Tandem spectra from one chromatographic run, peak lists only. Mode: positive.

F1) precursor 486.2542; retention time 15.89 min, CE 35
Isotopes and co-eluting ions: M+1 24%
- BIG PEAKS: 258.085	259.157	276.190	373.299
- MID-SIZE PEAKS: 241.151	339.297	468.244
- SMALL PEAKS: 183.037	195.146	211.112	213.049	226.135	240.139	321.251	356.246	357.338	371.312	383.172	399.186	440.335	441.393	469.367

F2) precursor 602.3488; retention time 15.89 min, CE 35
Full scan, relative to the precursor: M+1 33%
- BIG PEAKS: 244.020	375.222	453.261	454.393	471.309	567.443	584.415	585.413
- MID-SIZE PEAKS: 197.017	216.051	297.158	309.169	324.383	325.306	339.316	342.348	343.285	357.227	358.240	408.440	411.266	426.433	435.387	436.358	443.315	456.347	474.291	489.323	556.451	566.417
- SMALL PEAKS: 226.130	327.099	391.344	407.190	409.449	539.406

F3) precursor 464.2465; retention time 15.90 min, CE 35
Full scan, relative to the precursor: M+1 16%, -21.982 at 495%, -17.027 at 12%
- BIG PEAKS: 447.327
- SMALL PEAKS: 292.126	315.210	350.260	377.922	415.403	446.440	448.333

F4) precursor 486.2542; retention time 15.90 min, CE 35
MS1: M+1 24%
- BIG PEAKS: 258.131	259.024	276.106	373.262
- MID-SIZE PEAKS: 241.114	260.035	277.080	374.290	469.264
- SMALL PEAKS: 167.120	183.031	195.117	210.906	211.922	226.088	227.064	242.114	314.127	321.351	339.178	340.119	354.200	355.210	356.206	358.206	371.211	372.081	383.285	384.245	397.014	399.493	412.846	440.085	442.878	468.296	470.322

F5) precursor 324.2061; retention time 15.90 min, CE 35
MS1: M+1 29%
- BIG PEAKS: 268.154
- SMALL PEAKS: 212.245	226.145	306.075

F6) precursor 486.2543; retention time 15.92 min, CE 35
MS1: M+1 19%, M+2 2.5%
- BIG PEAKS: 258.096	259.105	276.218	373.184
- MID-SIZE PEAKS: 241.122	339.221	468.383
- SMALL PEAKS: 183.112	211.053	213.256	223.195	226.148	240.190	321.314	355.393	357.252	371.160	374.443	417.166	451.441	464.497	469.295

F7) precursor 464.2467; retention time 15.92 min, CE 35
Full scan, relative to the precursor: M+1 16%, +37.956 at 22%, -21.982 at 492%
- BIG PEAKS: 447.308
- SMALL PEAKS: 292.150	315.230	350.351	375.360	415.927	436.779	446.268	448.329

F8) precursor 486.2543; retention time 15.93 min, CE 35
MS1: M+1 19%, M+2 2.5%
- BIG PEAKS: 258.135	259.046	276.039	373.245	374.147	469.409
- MID-SIZE PEAKS: 210.849	241.144	260.150	277.192	340.423
- SMALL PEAKS: 182.981	195.142	201.219	212.019	213.016	222.978	227.167	242.132	285.937	321.204	322.326	339.347	356.323	357.364	384.312	397.381	400.188	400.922	414.939	428.151	443.263	444.292	451.247	468.230	470.479

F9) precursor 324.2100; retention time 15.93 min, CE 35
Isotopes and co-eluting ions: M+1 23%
- BIG PEAKS: 268.268
- SMALL PEAKS: 212.237	226.092	306.030

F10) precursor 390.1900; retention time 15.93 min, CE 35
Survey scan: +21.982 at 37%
- BIG PEAKS: 372.116
- MID-SIZE PEAKS: 147.959	243.130	354.196	380.724	381.440
- SMALL PEAKS: 129.040	129.832	201.032	225.056	229.114	246.951	258.197	264.097	298.241	305.991	314.059	315.015	323.878	342.677	348.232	352.181	357.047	358.061	364.436	368.319	369.400	372.818	382.464

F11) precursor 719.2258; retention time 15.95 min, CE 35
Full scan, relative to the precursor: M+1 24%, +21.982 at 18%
- BIG PEAKS: 474.215	621.352
- MID-SIZE PEAKS: 346.118	572.132	603.333	684.297	701.373
- SMALL PEAKS: 258.981	276.227	328.233	329.042	359.354	443.403	444.241	455.810	457.167	490.270	542.972	567.295	568.076	569.251	570.502	585.424	586.401	587.416	604.439	606.396	631.949	646.222	669.373	682.704	683.474	697.527	700.273	702.461	706.892

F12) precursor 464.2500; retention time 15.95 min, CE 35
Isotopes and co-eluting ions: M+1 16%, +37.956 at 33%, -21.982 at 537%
- BIG PEAKS: 447.342
- SMALL PEAKS: 244.184	292.258	315.166	349.321	350.366	375.450	446.343	448.326	455.004

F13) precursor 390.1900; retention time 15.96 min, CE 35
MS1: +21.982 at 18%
- BIG PEAKS: 372.083
- MID-SIZE PEAKS: 148.015	380.760	381.364
- SMALL PEAKS: 128.966	225.148	243.011	258.909	264.131	306.324	315.289	323.925	325.088	342.970	347.655	354.212	354.975	356.951	358.435	368.244	369.435	372.884	374.028	382.422

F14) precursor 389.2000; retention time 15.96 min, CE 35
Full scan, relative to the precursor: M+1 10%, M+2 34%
- BIG PEAKS: 380.862
- MID-SIZE PEAKS: 323.895
- SMALL PEAKS: 129.033	149.814	218.017	246.938	258.279	264.084	292.933	306.753	315.242	316.081	325.324	333.890	347.727	351.043	358.262	363.228	363.906	367.262	369.313	371.046	371.710

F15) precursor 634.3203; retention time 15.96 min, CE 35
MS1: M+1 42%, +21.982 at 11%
- BIG PEAKS: 339.031	485.419	486.471	520.353	617.296	618.343
- MID-SIZE PEAKS: 214.065	277.927	357.302	358.342	389.737	406.442	407.201	468.303	599.457
- SMALL PEAKS: 371.692	519.419	563.608	578.748	600.666

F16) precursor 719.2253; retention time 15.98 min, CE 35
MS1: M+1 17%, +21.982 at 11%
- BIG PEAKS: 474.174	621.256
- MID-SIZE PEAKS: 346.227	568.436	586.297	603.410	684.357	701.171
- SMALL PEAKS: 243.874	259.026	276.018	282.917	328.149	329.010	360.150	376.075	377.077	443.247	444.194	456.290	457.242	469.774	489.378	490.266	542.075	569.381	572.323	585.214	587.325	589.823	604.561	646.472	683.408	702.318	709.813	711.300

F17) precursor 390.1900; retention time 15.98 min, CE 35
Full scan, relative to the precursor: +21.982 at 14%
- BIG PEAKS: 372.117	380.948
- MID-SIZE PEAKS: 148.005	243.049	381.976
- SMALL PEAKS: 129.089	130.032	201.140	225.036	240.188	247.018	257.103	264.135	305.891	315.183	316.837	323.974	334.140	339.400	342.652	348.107	348.837	352.963	354.132	356.831	363.378	364.156	368.830	372.986

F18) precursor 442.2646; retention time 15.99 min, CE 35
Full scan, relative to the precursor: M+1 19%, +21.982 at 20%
- BIG PEAKS: 230.095	231.075
- SMALL PEAKS: 155.954	213.015	269.126	397.149	425.270	429.778

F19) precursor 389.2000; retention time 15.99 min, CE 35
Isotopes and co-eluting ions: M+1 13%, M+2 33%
- BIG PEAKS: 380.849
- MID-SIZE PEAKS: 323.892	371.972
- SMALL PEAKS: 129.036	230.134	239.066	240.125	241.964	246.044	247.012	258.110	264.079	265.192	266.703	297.207	306.222	315.034	339.201	347.918	348.805	354.826	356.019	356.943	365.450	368.310	369.224	372.934

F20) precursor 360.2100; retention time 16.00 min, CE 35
- BIG PEAKS: 213.071
- MID-SIZE PEAKS: 185.041
- SMALL PEAKS: 147.969	247.122	302.175	311.310	314.882	325.023	342.172	343.071	351.173	352.361

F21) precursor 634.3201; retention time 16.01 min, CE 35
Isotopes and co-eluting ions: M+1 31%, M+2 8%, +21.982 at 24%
- BIG PEAKS: 485.446
- MID-SIZE PEAKS: 260.197	278.252	339.375	357.297	406.364	467.438	468.427	519.303	529.255	597.825	617.442
- SMALL PEAKS: 213.043	239.265	261.084	353.321	371.298	388.233	423.300	450.501	451.322	453.716	460.229	469.088	470.371	501.455	524.913	544.096	546.774	554.542	555.281	585.605	589.266	596.089	599.684	616.298

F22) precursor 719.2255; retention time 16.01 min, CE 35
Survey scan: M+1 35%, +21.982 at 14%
- BIG PEAKS: 474.214	621.400
- MID-SIZE PEAKS: 346.220	572.248	603.388	684.420	701.284
- SMALL PEAKS: 276.045	327.939	345.294	359.411	439.242	443.150	444.128	446.323	457.098	537.259	544.488	554.711	568.282	569.175	570.027	585.517	586.391	587.537	590.156	602.774	604.472	606.495	683.574	695.294	702.373

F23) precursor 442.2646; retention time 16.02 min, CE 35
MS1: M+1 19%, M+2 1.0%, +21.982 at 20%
- BIG PEAKS: 230.105	231.188
- SMALL PEAKS: 213.020	214.135	237.927	269.306	386.148	394.920	397.066	402.059	421.413	431.773	433.825

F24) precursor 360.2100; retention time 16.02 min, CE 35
- BIG PEAKS: 213.034
- MID-SIZE PEAKS: 185.146
- SMALL PEAKS: 147.823	246.211	302.110	342.052	343.098	351.393

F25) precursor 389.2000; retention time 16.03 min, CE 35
- BIG PEAKS: 380.760
- MID-SIZE PEAKS: 323.832	372.020	381.377
- SMALL PEAKS: 128.977	149.808	222.125	240.172	257.278	264.121	305.788	307.164	314.881	316.295	330.231	334.246	339.237	348.174	349.829	354.379	355.224	363.270	366.730	368.282	371.065	372.796	375.405

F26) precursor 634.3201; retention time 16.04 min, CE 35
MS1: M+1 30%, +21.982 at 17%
- BIG PEAKS: 485.440	519.392
- MID-SIZE PEAKS: 260.155	278.086	339.298	357.148	406.214	467.387	468.386	599.446	616.279	617.488
- SMALL PEAKS: 222.117	229.077	261.128	370.402	389.424	416.103	469.159	470.240	483.998	487.479	488.225	502.589	505.715	511.234	529.245	536.186	540.366	541.691	545.453	585.159	587.901	590.329	598.450	605.116

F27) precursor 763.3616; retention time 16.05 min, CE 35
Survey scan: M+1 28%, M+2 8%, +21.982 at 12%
- BIG PEAKS: 485.440	535.357	599.461	616.393	648.503	665.373	745.394
- MID-SIZE PEAKS: 388.372	389.292	406.968	467.451	468.308	519.329	596.256	598.454	614.440	728.476	746.515
- SMALL PEAKS: 259.904	357.196	370.432	371.324	390.344	450.188	484.177	501.606	512.368	517.164	518.240	578.558	580.487	581.541	634.368	652.393	673.259	727.614

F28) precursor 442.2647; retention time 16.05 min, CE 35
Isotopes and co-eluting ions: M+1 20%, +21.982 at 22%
- BIG PEAKS: 230.067	231.058
- SMALL PEAKS: 133.975	213.088	214.259	269.118	328.179	413.380

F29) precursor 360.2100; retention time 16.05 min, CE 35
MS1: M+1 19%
- BIG PEAKS: 213.018
- MID-SIZE PEAKS: 185.105
- SMALL PEAKS: 148.049	302.722	310.927	327.381	338.334	342.270	343.030	350.904

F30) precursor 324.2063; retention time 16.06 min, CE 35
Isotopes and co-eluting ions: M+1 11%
- BIG PEAKS: 268.235
- SMALL PEAKS: 212.012	226.150

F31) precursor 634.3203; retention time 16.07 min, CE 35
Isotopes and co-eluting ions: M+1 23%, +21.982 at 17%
- BIG PEAKS: 485.386	519.403
- MID-SIZE PEAKS: 260.146	278.090	357.180	406.309	467.377	468.358	599.379	616.493	617.444
- SMALL PEAKS: 212.908	239.926	242.205	257.019	261.091	294.291	339.212	352.261	370.305	388.325	424.404	450.025	469.095	470.100	488.258	501.250	511.167	529.233	541.265	546.788	580.312	585.436	598.129	615.744	625.125

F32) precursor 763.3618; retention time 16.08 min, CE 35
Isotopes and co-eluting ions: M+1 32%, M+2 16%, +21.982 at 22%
- BIG PEAKS: 745.484
- MID-SIZE PEAKS: 485.286	535.402	599.071	614.581	616.477	634.216	648.299	665.374	746.561
- SMALL PEAKS: 260.156	339.275	367.288	370.236	389.292	390.272	406.415	407.059	449.516	450.494	468.523	488.169	501.469	517.357	518.586	519.475	529.277	536.308	543.705	581.391	596.503	599.678	638.840	648.908	728.599	731.886

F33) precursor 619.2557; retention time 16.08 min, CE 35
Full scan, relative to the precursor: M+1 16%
- BIG PEAKS: 486.249
- MID-SIZE PEAKS: 245.001	262.187	358.189	375.293	601.393
- SMALL PEAKS: 185.183	242.137	244.125	260.156	312.380	329.960	340.175	451.255	454.474	455.687	458.739	468.231	469.188	472.213	473.345	487.298	490.101	501.109	503.187	520.463	521.168	535.312	564.764	569.862	574.310	581.403	583.278	584.379	600.371	602.137

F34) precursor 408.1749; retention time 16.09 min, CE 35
- BIG PEAKS: 245.139	261.132
- MID-SIZE PEAKS: 233.212	390.023	391.300
- SMALL PEAKS: 136.144	147.944	279.154	293.116	310.062	317.992	327.276	343.856	350.110	372.210	376.275	385.876	388.124	399.295

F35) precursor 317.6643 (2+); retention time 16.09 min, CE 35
- BIG PEAKS: 228.971	406.259
- MID-SIZE PEAKS: 201.082	294.830	308.905	407.319	485.356
- SMALL PEAKS: 150.008	202.149	213.114	230.115	260.412	261.878	271.035	278.029	285.844	295.694	300.180	309.894	339.371	389.333	486.524	530.273

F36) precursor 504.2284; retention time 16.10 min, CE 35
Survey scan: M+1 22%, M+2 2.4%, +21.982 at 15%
- BIG PEAKS: 260.109	358.157
- MID-SIZE PEAKS: 147.038	245.099	468.229	486.222
- SMALL PEAKS: 217.202	242.134	243.077	329.958	340.089	389.354	408.860	469.389	487.047

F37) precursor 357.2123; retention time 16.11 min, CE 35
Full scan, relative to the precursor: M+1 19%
- BIG PEAKS: 210.957	244.182
- MID-SIZE PEAKS: 146.998
- SMALL PEAKS: 129.941	183.070	305.218	339.211	340.266	347.836

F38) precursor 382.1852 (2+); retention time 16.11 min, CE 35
- BIG PEAKS: 373.227	535.324
- MID-SIZE PEAKS: 201.104	228.987	340.131	406.304	616.294
- SMALL PEAKS: 130.124	147.938	150.031	170.084	251.555	260.877	271.006	278.047	312.007	324.797	326.070	348.912	358.309	359.479	364.122	364.767	389.280	407.130	468.201	485.219	489.407	506.120	517.317	536.385	596.381	598.361	599.452	617.440	658.318

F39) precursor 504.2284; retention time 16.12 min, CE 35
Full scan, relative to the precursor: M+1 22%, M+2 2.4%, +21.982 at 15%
- BIG PEAKS: 260.113	358.065	359.165
- MID-SIZE PEAKS: 147.060	244.985	246.005	261.191	486.215	487.218
- SMALL PEAKS: 148.019	181.154	217.212	242.098	243.168	329.908	330.933	340.127	341.316	389.309	415.189	455.996	458.989	468.225	469.225	470.308	488.430	496.350

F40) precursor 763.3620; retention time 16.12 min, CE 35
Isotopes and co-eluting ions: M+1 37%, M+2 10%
- BIG PEAKS: 485.412	616.433	648.561	665.503	745.467	746.430
- MID-SIZE PEAKS: 357.661	389.344	407.255	450.650	535.498	536.199	581.399	596.757	598.305	599.405	614.587
- SMALL PEAKS: 260.204	278.203	312.325	371.167	486.134	517.308	519.604	520.980	529.198	631.497	643.491	682.196	728.631

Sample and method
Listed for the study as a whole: food metagenome, blank sample
Acquired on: LTQ-FT (Thermo Fisher Scientific)
This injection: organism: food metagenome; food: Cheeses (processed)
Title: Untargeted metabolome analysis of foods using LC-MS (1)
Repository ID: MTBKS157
